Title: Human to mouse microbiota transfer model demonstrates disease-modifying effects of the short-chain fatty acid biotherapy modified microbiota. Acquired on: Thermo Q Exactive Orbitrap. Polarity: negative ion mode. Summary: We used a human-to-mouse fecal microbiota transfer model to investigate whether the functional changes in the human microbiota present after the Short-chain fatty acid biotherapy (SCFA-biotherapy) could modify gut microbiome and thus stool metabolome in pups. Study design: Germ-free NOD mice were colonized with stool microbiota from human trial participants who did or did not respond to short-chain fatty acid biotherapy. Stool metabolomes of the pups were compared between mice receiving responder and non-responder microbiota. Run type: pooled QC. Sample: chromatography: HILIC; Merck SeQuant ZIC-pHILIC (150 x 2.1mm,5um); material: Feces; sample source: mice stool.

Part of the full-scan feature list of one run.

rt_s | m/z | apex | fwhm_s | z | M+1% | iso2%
692 | 204.0868 | 1.0e6 | 30 | - | - | -
692 | 223.0458 | 6.1e5 | 18 | - | - | -
692 | 236.0232 | 4.2e5 | 16 | - | - | -
692 | 150.0412 | 4.0e5 | 24 | - | - | -
692 | 191.0196 | 3.6e5 | 16 | - | - | -
692 | 169.0177 | 3.2e5 | 13 | - | - | -
692 | 371.1446 | 2.9e5 | 40 | - | - | -
693 | 327.0716 | 1.7e6 | 19 | 1 | 12 | -
693 | 175.0610 | 1.5e6 | 47 | - | - | -
693 | 514.3241 | 1.2e6 | 27 | 1 | 29 | -
693 | 228.0987 | 9.4e5 | 16 | - | - | -
693 | 239.0673 | 4.4e5 | 18 | - | - | -
693 | 143.0586 | 4.0e5 | 16 | - | - | -
693 | 184.0977 | 3.3e5 | 18 | - | - | -
694 | 353.0834 | 5.1e5 | 21 | - | - | -
694 | 203.0131 | 4.1e5 | 15 | - | - | -
694 | 369.1653 | 2.9e5 | 53 | - | - | -
695 | 173.0566 | 2.2e6 | 24 | - | - | -
695 | 313.1040 | 7.8e5 | 24 | - | - | -
695 | 121.0292 | 5.2e5 | 21 | - | - | -
695 | 124.9876 | 3.0e5 | 13 | - | - | -
696 | 216.1133 | 2.3e6 | 17 | - | - | -
696 | 197.0453 | 9.2e5 | 42 | - | - | -
696 | 256.1665 | 9.1e5 | 14 | - | - | -
696 | 202.0355 | 4.1e5 | 15 | - | - | -
696 | 225.0642 | 3.8e5 | 19 | - | - | -
696 | 171.0410 | 1.2e6 | 19 | - | - | -
696 | 416.0859 | 5.4e5 | 13 | - | - | -
696 | 199.0247 | 5.0e5 | 21 | - | - | -
696 | 222.0702 | 4.7e5 | 15 | - | - | -
696 | 170.0569 | 4.5e5 | 16 | - | - | -
696 | 202.1194 | 4.2e5 | 17 | - | - | -
697 | 343.1622 | 2.2e6 | 16 | 1 | 18 | -
697 | 283.0784 | 1.2e6 | 16 | - | - | -
697 | 275.0890 | 4.9e5 | 44 | - | - | -
697 | 285.0945 | 3.0e5 | 23 | - | - | -
698 | 187.1086 | 1.2e6 | 15 | - | - | -
698 | 198.0882 | 5.1e5 | 21 | - | - | -
698 | 346.0799 | 3.9e5 | 11 | - | - | -
698 | 391.1236 | 3.0e5 | 50 | - | - | -
698 | 274.1052 | 3.0e5 | 14 | - | - | -
699 | 128.0350 | 2.5e6 | 46 | - | - | -
699 | 334.1136 | 4.1e5 | 56 | - | - | -
699 | 414.1389 | 3.9e5 | 34 | - | - | -
699 | 268.0939 | 3.9e5 | 20 | - | - | -
699 | 325.0899 | 3.4e5 | 25 | - | - | -
699 | 228.0512 | 3.2e5 | 35 | - | - | -
699 | 345.0978 | 3.0e5 | 22 | - | - | -
699 | 373.1249 | 2.7e5 | 7 | - | - | -
700 | 129.0192 | 1.1e6 | 18 | - | - | -
700 | 321.0610 | 6.1e5 | 16 | - | - | -
700 | 260.1333 | 4.0e5 | 19 | - | - | -
700 | 249.1089 | 4.0e5 | 12 | - | - | -
700 | 415.1740 | 3.8e5 | 55 | - | - | -
700 | 237.0407 | 2.7e5 | 70 | - | - | -
701 | 254.0389 | 5.4e5 | 16 | - | - | -
701 | 160.0978 | 3.7e5 | 14 | - | - | -
701 | 301.0534 | 3.4e5 | 34 | - | - | -
701 | 320.0777 | 3.1e5 | 24 | - | - | -
702 | 147.0297 | 1.6e6 | 16 | - | - | -
702 | 167.0348 | 4.4e5 | 20 | - | - | -
702 | 511.1776 | 4.0e5 | 17 | - | - | -
702 | 254.1143 | 3.4e5 | 17 | - | - | -
702 | 256.0590 | 2.8e5 | 28 | - | - | -
703 | 266.0892 | 3.0e6 | 24 | - | - | -
703 | 329.1012 | 6.6e5 | 20 | - | - | -
703 | 138.0673 | 4.0e5 | 16 | - | - | -
703 | 332.1462 | 3.4e5 | 79 | - | - | -
703 | 223.0718 | 2.8e5 | 25 | - | - | -
703 | 412.1855 | 2.7e5 | 14 | - | - | -
704 | 222.0981 | 1.3e6 | 20 | - | - | -
704 | 272.0889 | 1.2e6 | 19 | - | - | -
704 | 269.0782 | 5.4e5 | 15 | - | - | -
704 | 172.9911 | 3.9e5 | 23 | - | - | -
704 | 295.0487 | 3.5e5 | 14 | - | - | -
706 | 347.1455 | 1.2e6 | 17 | 1 | 14 | -
706 | 322.1154 | 6.2e5 | 27 | - | - | -
706 | 257.1254 | 3.3e5 | 17 | - | - | -
706 | 164.0351 | 3.1e5 | 28 | - | - | -
707 | 267.0721 | 2.5e6 | 16 | - | - | -
707 | 373.1729 | 6.7e5 | 75 | - | - | -
707 | 399.1507 | 5.3e5 | 58 | - | - | -
707 | 416.2139 | 3.5e5 | 20 | - | - | -
707 | 455.1666 | 3.4e5 | 32 | - | - | -
707 | 173.0452 | 2.7e5 | 52 | - | - | -
707 | 318.0827 | 2.8e6 | 20 | - | - | -
707 | 153.0391 | 2.5e6 | 17 | 2 | 18 | -
707 | 306.1192 | 8.5e5 | 130 | - | - | -
707 | 180.0413 | 3.0e5 | 18 | - | - | -
708 | 225.0989 | 1.7e6 | 16 | - | - | -
708 | 133.0505 | 1.0e6 | 27 | - | - | -
708 | 329.1471 | 1.0e6 | 21 | - | - | -
708 | 211.0721 | 4.3e5 | 26 | - | - | -
708 | 178.0436 | 3.3e5 | 19 | - | - | -
708 | 189.0402 | 3.0e5 | 27 | - | - | -
709 | 274.1407 | 1.8e6 | 18 | - | - | -
710 | 258.1094 | 6.0e5 | 40 | - | - | -
710 | 339.1918 | 3.6e5 | 15 | - | - | -
711 | 217.0355 | 5.5e5 | 28 | - | - | -
712 | 220.0393 | 1.8e6 | 16 | - | - | -
712 | 313.0562 | 5.7e5 | 22 | - | - | -
712 | 174.0406 | 4.6e5 | 32 | - | - | -
712 | 349.1618 | 4.1e5 | 17 | - | - | -
712 | 152.0293 | 3.8e5 | 15 | - | - | -
712 | 123.0450 | 3.1e5 | 27 | - | - | -
713 | 273.1090 | 1.2e6 | 38 | - | - | -
713 | 319.1148 | 9.6e5 | 16 | 1 | 17 | -
713 | 453.1500 | 3.8e5 | 19 | - | - | -
713 | 387.1878 | 3.1e5 | 63 | - | - | -
713 | 289.0561 | 3.0e5 | 22 | - | - | -
713 | 219.1752 | 2.8e5 | 78 | - | - | -
714 | 152.9956 | 5.4e5 | 17 | - | - | -
714 | 299.1244 | 3.3e5 | 24 | - | - | -
714 | 345.1091 | 3.2e5 | 29 | - | - | -
714 | 375.1403 | 3.0e5 | 48 | - | - | -
715 | 94.9804 | 1.9e6 | 76 | - | - | -
715 | 121.0505 | 8.3e5 | 15 | - | - | -
715 | 346.1614 | 5.3e5 | 27 | - | - | -
715 | 235.0455 | 3.5e5 | 16 | - | - | -
715 | 282.0972 | 3.1e5 | 70 | - | - | -
715 | 344.1462 | 3.0e5 | 36 | - | - | -
715 | 220.0617 | 2.9e5 | 17 | - | - | -
716 | 342.1183 | 5.1e5 | 27 | - | - | -
716 | 311.1372 | 4.7e5 | 16 | - | - | -
717 | 251.0771 | 2.4e6 | 47 | - | - | -
717 | 214.0718 | 1.2e6 | 21 | - | - | -
717 | 290.0610 | 5.1e5 | 16 | - | - | -
717 | 582.1850 | 4.4e5 | 15 | - | - | -
717 | 505.1661 | 3.4e5 | 6 | - | - | -
717 | 342.1314 | 2.9e5 | 57 | - | - | -
718 | 138.0637 | 2.2e6 | 16 | - | - | -
718 | 317.0811 | 1.5e6 | 16 | - | - | -
718 | 299.1000 | 1.1e6 | 36 | - | - | -
718 | 312.0699 | 6.2e5 | 46 | - | - | -
718 | 221.0234 | 3.1e5 | 34 | - | - | -
718 | 345.1298 | 2.8e5 | 48 | - | - | -
718 | 368.0980 | 2.8e5 | 20 | - | - | -
718 | 135.0449 | 2.8e5 | 31 | - | - | -
718 | 187.0358 | 2.0e6 | 15 | - | - | -
718 | 250.0388 | 8.3e5 | 15 | - | - | -
718 | 583.1934 | 2.8e5 | 17 | - | - | -
719 | 581.1824 | 1.9e6 | 14 | - | - | -
719 | 203.0323 | 1.3e6 | 16 | - | - | -
719 | 431.0821 | 8.9e5 | 27 | 1 | 21 | -
719 | 255.0505 | 3.4e5 | 26 | - | - | -
719 | 146.0821 | 2.8e5 | 36 | - | - | -
719 | 456.1714 | 2.8e5 | 55 | - | - | -
720 | 222.0403 | 2.2e6 | 16 | 1 | 12 | -
720 | 271.0934 | 7.5e5 | 23 | - | - | -
720 | 425.1672 | 7.1e5 | 15 | - | - | -
720 | 119.0494 | 2.8e5 | 20 | - | - | -
721 | 252.0731 | 1.9e6 | 17 | - | - | -
721 | 238.0578 | 1.5e6 | 17 | - | - | -
721 | 286.1884 | 8.3e5 | 30 | - | - | -
721 | 176.0351 | 8.0e5 | 15 | - | - | -
721 | 284.0426 | 7.6e5 | 16 | - | - | -
721 | 178.0508 | 7.1e5 | 16 | - | - | -
721 | 354.1039 | 5.1e5 | 25 | - | - | -
721 | 183.0552 | 3.4e5 | 12 | - | - | -
721 | 247.0455 | 3.4e5 | 40 | - | - | -
721 | 274.0558 | 2.7e5 | 15 | - | - | -
721 | 234.0381 | 2.7e5 | 17 | - | - | -
722 | 215.0924 | 9.2e5 | 64 | - | - | -
722 | 440.1406 | 6.9e5 | 25 | - | - | -
722 | 150.0555 | 3.5e5 | 18 | - | - | -
723 | 160.0402 | 4.2e5 | 17 | - | - | -
723 | 108.0453 | 3.9e5 | 24 | - | - | -
723 | 614.1914 | 3.4e5 | 26 | - | - | -
723 | 240.0534 | 3.0e5 | 23 | - | - | -
723 | 290.1152 | 2.9e5 | 21 | - | - | -
724 | 258.1821 | 1.0e6 | 29 | - | - | -
724 | 232.0281 | 6.8e5 | 16 | - | - | -
724 | 209.0571 | 3.1e5 | 20 | - | - | -
724 | 290.0339 | 3.0e5 | 14 | - | - | -
725 | 213.0768 | 3.7e5 | 82 | - | - | -
725 | 330.1307 | 3.3e5 | 26 | - | - | -
726 | 185.0566 | 6.9e5 | 15 | - | - | -
726 | 371.1444 | 3.0e5 | 11 | - | - | -
726 | 243.0621 | 2.8e5 | 18 | - | - | -
727 | 244.0459 | 2.3e6 | 15 | 1 | 11 | -
727 | 239.1032 | 9.4e5 | 25 | - | - | -
727 | 240.0874 | 5.6e5 | 55 | - | - | -
727 | 470.1508 | 4.4e5 | 35 | - | - | -
727 | 140.0351 | 3.2e5 | 29 | - | - | -
727 | 315.2034 | 3.0e5 | 21 | - | - | -
727 | 149.0691 | 3.0e5 | 15 | - | - | -
727 | 252.0505 | 2.7e5 | 12 | - | - | -
728 | 203.0670 | 2.6e6 | 26 | 1 | 7 | -
728 | 119.0347 | 1.7e6 | 23 | - | - | -
728 | 186.0766 | 9.0e5 | 32 | - | - | -
728 | 198.0770 | 3.3e5 | 67 | - | - | -
728 | 345.2138 | 2.9e5 | 41 | - | - | -
728 | 241.0825 | 2.6e5 | 33 | - | - | -
729 | 204.0297 | 1.6e6 | 37 | - | - | -
729 | 361.1257 | 1.1e6 | 41 | - | - | -
729 | 243.1236 | 1.1e6 | 49 | - | - | -
729 | 206.0667 | 5.1e5 | 25 | - | - | -
729 | 149.0292 | 3.3e5 | 10 | - | - | -
729 | 161.0089 | 3.3e5 | 13 | - | - | -
729 | 347.0958 | 4.3e5 | 14 | - | - | -
